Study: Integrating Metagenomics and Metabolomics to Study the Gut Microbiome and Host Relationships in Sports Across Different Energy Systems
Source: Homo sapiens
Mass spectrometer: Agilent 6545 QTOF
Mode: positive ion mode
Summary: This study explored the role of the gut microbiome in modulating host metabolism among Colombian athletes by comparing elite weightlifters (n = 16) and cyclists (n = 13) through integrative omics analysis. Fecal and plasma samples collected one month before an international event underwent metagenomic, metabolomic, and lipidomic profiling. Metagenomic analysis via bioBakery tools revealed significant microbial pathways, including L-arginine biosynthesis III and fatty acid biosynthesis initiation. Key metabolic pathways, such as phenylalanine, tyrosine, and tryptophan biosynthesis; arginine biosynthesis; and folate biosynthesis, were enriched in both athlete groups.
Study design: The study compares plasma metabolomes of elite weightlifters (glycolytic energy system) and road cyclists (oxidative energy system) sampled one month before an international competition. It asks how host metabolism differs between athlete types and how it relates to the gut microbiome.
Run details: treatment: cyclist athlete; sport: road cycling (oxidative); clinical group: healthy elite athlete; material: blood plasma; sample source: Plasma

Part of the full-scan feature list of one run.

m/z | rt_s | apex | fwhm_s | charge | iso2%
805.501 | 921 | 3.8e3 | 38 | - | -
403.378 | 921 | 2.8e3 | 11 | - | -
838.673 | 921 | 1.9e3 | 10 | - | -
767.622 | 921 | 1.8e3 | 8 | - | -
866.502 | 921 | 1.5e3 | 9 | - | -
738.546 | 921 | 1.5e3 | 8 | - | -
731.030 | 921 | 1.3e3 | 11 | - | -
584.474 | 922 | 6.2e3 | 6 | 1 | -
845.529 | 922 | 6.2e3 | 56 | - | -
803.497 | 922 | 3.3e3 | 38 | - | -
720.553 | 922 | 2.6e3 | 30 | - | -
751.576 | 922 | 1.4e3 | 8 | - | -
739.519 | 923 | 5.0e3 | 7 | - | -
754.573 | 923 | 4.0e3 | 30 | - | -
785.490 | 923 | 2.4e3 | 15 | - | -
262.253 | 923 | 2.2e3 | 20 | - | -
801.487 | 923 | 1.7e3 | 15 | - | -
722.536 | 923 | 1.4e3 | 11 | - | -
823.468 | 924 | 4.6e3 | 29 | - | -
890.522 | 924 | 1.6e3 | 32 | - | -
852.554 | 924 | 1.3e3 | 8 | - | -
540.448 | 925 | 6.9e3 | 6 | 1 | -
125.000 | 925 | 6.7e3 | 41 | - | -
107.049 | 925 | 2.7e3 | 38 | - | -
371.245 | 925 | 2.3e3 | 29 | - | -
795.469 | 925 | 1.9e3 | 25 | - | -
739.517 | 926 | 6.0e3 | 29 | - | -
755.589 | 926 | 2.2e3 | 12 | - | -
732.036 | 926 | 2.0e3 | 10 | - | -
771.022 | 926 | 1.8e3 | 9 | - | -
726.662 | 926 | 1.7e3 | 10 | - | -
772.035 | 926 | 1.6e3 | 20 | - | -
842.489 | 926 | 1.4e3 | 6 | - | -
496.422 | 927 | 7.3e3 | 5 | - | -
791.536 | 927 | 1.6e3 | 12 | - | -
818.645 | 928 | 2.0e3 | 8 | - | -
212.237 | 928 | 1.5e3 | 11 | - | -
452.396 | 929 | 5.5e3 | 5 | - | -
726.618 | 929 | 3.1e3 | 6 | - | -
824.471 | 929 | 2.8e3 | 30 | - | -
741.599 | 929 | 1.9e3 | 7 | - | -
122.054 | 929 | 1.9e3 | 13 | - | -
678.506 | 929 | 1.8e3 | 13 | - | -
554.177 | 930 | 5.6e3 | 5 | - | -
435.370 | 930 | 3.7e3 | 4 | - | -
225.043 | 930 | 2.9e3 | 7 | - | -
888.522 | 930 | 2.2e3 | 90 | - | -
633.498 | 930 | 2.1e3 | 5 | - | -
771.521 | 930 | 1.8e3 | 10 | - | -
848.617 | 930 | 1.6e3 | 13 | - | -
399.251 | 930 | 1.6e3 | 27 | - | -
849.648 | 930 | 1.5e3 | 6 | - | -
775.254 | 930 | 1.4e3 | 7 | 3 | -
391.343 | 931 | 6.2e3 | 6 | - | -
281.051 | 931 | 5.4e3 | 5 | - | -
538.424 | 931 | 4.2e3 | 10 | - | -
408.369 | 931 | 3.2e3 | 4 | - | -
732.701 | 931 | 1.8e3 | 9 | - | -
846.631 | 931 | 1.3e3 | 12 | - | -
347.316 | 932 | 5.4e3 | 5 | - | -
798.654 | 932 | 2.8e3 | 14 | - | -
328.322 | 932 | 2.7e3 | 4 | - | -
740.559 | 932 | 2.4e3 | 38 | - | -
720.564 | 932 | 2.2e3 | 17 | - | -
95.086 | 932 | 1.7e3 | 9 | - | -
802.591 | 932 | 1.6e3 | 20 | - | -
889.492 | 932 | 1.4e3 | 6 | - | -
748.609 | 932 | 1.4e3 | 11 | - | -
856.636 | 932 | 1.2e3 | 9 | - | -
349.295 | 932 | 1.2e3 | 8 | - | -
62.929 | 933 | 2.6e3 | 95 | - | -
539.430 | 933 | 2.4e3 | 27 | - | -
734.643 | 933 | 1.9e3 | 11 | - | -
752.607 | 933 | 1.7e3 | 19 | - | -
672.536 | 933 | 1.7e3 | 7 | - | -
851.560 | 933 | 1.1e3 | 11 | - | -
830.619 | 934 | 3.8e3 | 5 | - | -
720.583 | 934 | 2.1e3 | 17 | - | -
719.538 | 934 | 2.0e3 | 39 | - | -
748.584 | 934 | 1.8e3 | 13 | - | -
944.453 | 934 | 1.6e3 | 34 | - | -
824.646 | 934 | 1.5e3 | 6 | - | -
924.483 | 934 | 1.5e3 | 14 | - | -
631.480 | 934 | 1.5e3 | 7 | - | -
801.654 | 934 | 1.2e3 | 6 | - | -
468.421 | 935 | 5.5e3 | 6 | 1 | -
825.518 | 935 | 2.4e3 | 14 | - | -
774.653 | 935 | 2.3e3 | 14 | - | -
773.043 | 935 | 2.1e3 | 37 | - | -
844.583 | 935 | 1.8e3 | 19 | - | -
948.498 | 935 | 1.6e3 | 9 | - | -
739.559 | 935 | 1.6e3 | 7 | - | -
503.377 | 935 | 1.2e3 | 8 | - | -
732.667 | 936 | 3.0e3 | 10 | - | -
104.107 | 936 | 2.1e3 | 38 | - | -
501.395 | 936 | 1.9e3 | 9 | - | -
135.117 | 936 | 1.5e3 | 13 | - | -
283.263 | 936 | 1.5e3 | 10 | - | -
503.410 | 937 | 2.5e3 | 16 | - | -
71.086 | 937 | 2.3e3 | 12 | - | -
887.521 | 937 | 1.4e3 | 7 | - | -
849.628 | 937 | 1.2e3 | 10 | - | -
822.599 | 938 | 3.8e3 | 15 | - | -
888.519 | 938 | 2.3e3 | 40 | 1 | -
149.046 | 938 | 1.9e3 | 14 | - | -
850.610 | 938 | 1.4e3 | 11 | - | -
521.421 | 939 | 6.3e3 | 13 | 1 | -
59.050 | 939 | 4.0e3 | 56 | - | -
734.616 | 939 | 3.4e3 | 9 | - | -
561.413 | 939 | 2.4e3 | 16 | - | -
774.638 | 939 | 2.4e3 | 19 | - | -
880.716 | 939 | 1.9e3 | 11 | - | -
826.524 | 939 | 1.7e3 | 16 | - | -
796.703 | 939 | 1.7e3 | 16 | - | -
800.571 | 939 | 1.6e3 | 12 | - | -
798.678 | 939 | 1.6e3 | 8 | - | -
928.478 | 940 | 5.2e3 | 49 | - | -
336.326 | 940 | 2.8e3 | 15 | - | -
441.298 | 940 | 1.8e3 | 13 | - | -
779.597 | 941 | 1.5e3 | 12 | - | -
184.087 | 942 | 4.6e3 | 7 | - | -
719.579 | 942 | 2.9e3 | 136 | - | -
794.711 | 942 | 1.5e3 | 7 | - | -
803.665 | 942 | 1.2e3 | 7 | - | -
608.465 | 943 | 1.9e3 | 16 | - | -
896.539 | 943 | 1.4e3 | 9 | - | -
801.042 | 943 | 1.2e3 | 8 | 2 | -
430.383 | 944 | 6.4e3 | 28 | - | -
678.507 | 944 | 2.0e3 | 14 | - | -
121.072 | 944 | 1.9e3 | 44 | - | -
775.252 | 944 | 1.8e3 | 14 | - | -
745.666 | 944 | 1.7e3 | 13 | - | -
999.288 | 944 | 1.6e3 | 6 | - | -
150.027 | 944 | 1.5e3 | 7 | - | -
848.592 | 944 | 1.5e3 | 14 | - | -
619.492 | 945 | 3.8e3 | 16 | 1 | -
929.482 | 945 | 3.2e3 | 59 | - | -
402.358 | 945 | 2.3e3 | 22 | - | -
298.380 | 945 | 1.7e3 | 50 | - | -
801.621 | 945 | 1.7e3 | 6 | - | -
733.610 | 946 | 5.5e3 | 75 | - | -
564.440 | 946 | 4.2e3 | 10 | 1 | -
822.623 | 946 | 3.7e3 | 9 | - | -
758.222 | 946 | 3.6e3 | 119 | - | -
77.039 | 946 | 2.0e3 | 6 | - | -
1058.294 | 946 | 1.5e3 | 11 | - | -
840.639 | 946 | 1.3e3 | 8 | - | -
177.112 | 947 | 2.3e3 | 51 | - | -
789.692 | 947 | 1.7e3 | 11 | - | -
770.517 | 947 | 1.6e3 | 12 | - | -
753.575 | 948 | 3.5e3 | 28 | - | -
732.661 | 948 | 2.9e3 | 12 | - | -
805.616 | 948 | 2.5e3 | 21 | - | -
263.237 | 948 | 2.1e3 | 15 | - | -
716.520 | 948 | 1.7e3 | 8 | - | -
799.631 | 948 | 1.6e3 | 9 | - | -
212.238 | 948 | 1.5e3 | 8 | - | -
415.357 | 949 | 5.8e3 | 4 | - | -
519.404 | 949 | 2.4e3 | 27 | - | -
700.573 | 949 | 2.3e3 | 17 | - | -
777.564 | 949 | 1.8e3 | 8 | - | -
848.653 | 949 | 1.7e3 | 23 | - | -
743.539 | 950 | 2.6e3 | 7 | - | -
109.101 | 951 | 3.5e3 | 29 | - | -
741.561 | 951 | 2.9e3 | 10 | - | -
431.387 | 951 | 2.7e3 | 29 | - | -
861.505 | 951 | 2.4e3 | 24 | - | -
743.611 | 951 | 2.4e3 | 8 | - | -
547.404 | 951 | 2.0e3 | 18 | - | -
775.569 | 951 | 1.8e3 | 11 | - | -
128.107 | 952 | 3.9e3 | 7 | - | -
282.280 | 952 | 3.5e3 | 10 | - | -
829.686 | 952 | 3.1e3 | 138 | 1 | -
184.170 | 952 | 3.0e3 | 7 | - | -
385.351 | 952 | 2.9e3 | 12 | - | -
423.307 | 952 | 2.7e3 | 7 | - | -
722.551 | 952 | 2.6e3 | 24 | - | -
139.112 | 952 | 1.9e3 | 14 | - | -
901.506 | 952 | 1.7e3 | 17 | - | -
503.411 | 953 | 6.6e3 | 7 | 1 | -
406.370 | 953 | 4.8e3 | 6 | - | -
121.101 | 953 | 2.8e3 | 58 | - | -
879.703 | 953 | 1.8e3 | 21 | - | -
85.101 | 953 | 1.7e3 | 10 | - | -
719.538 | 953 | 1.7e3 | 12 | - | -
851.559 | 953 | 1.6e3 | 10 | - | -
354.194 | 954 | 6.8e3 | 4 | - | -
742.537 | 954 | 6.0e3 | 13 | - | -
823.529 | 954 | 5.7e3 | 41 | - | -
753.587 | 954 | 3.9e3 | 13 | - | -
754.582 | 954 | 3.8e3 | 15 | - | -
839.634 | 954 | 3.4e3 | 150 | - | -
391.359 | 954 | 2.7e3 | 8 | - | -
819.570 | 954 | 2.6e3 | 6 | - | -
408.368 | 954 | 2.5e3 | 5 | - | -
591.461 | 954 | 2.2e3 | 11 | - | -
831.618 | 954 | 2.2e3 | 15 | - | -
742.631 | 954 | 2.1e3 | 7 | - | -
876.571 | 954 | 1.6e3 | 7 | - | -
313.168 | 955 | 6.1e3 | 4 | - | -
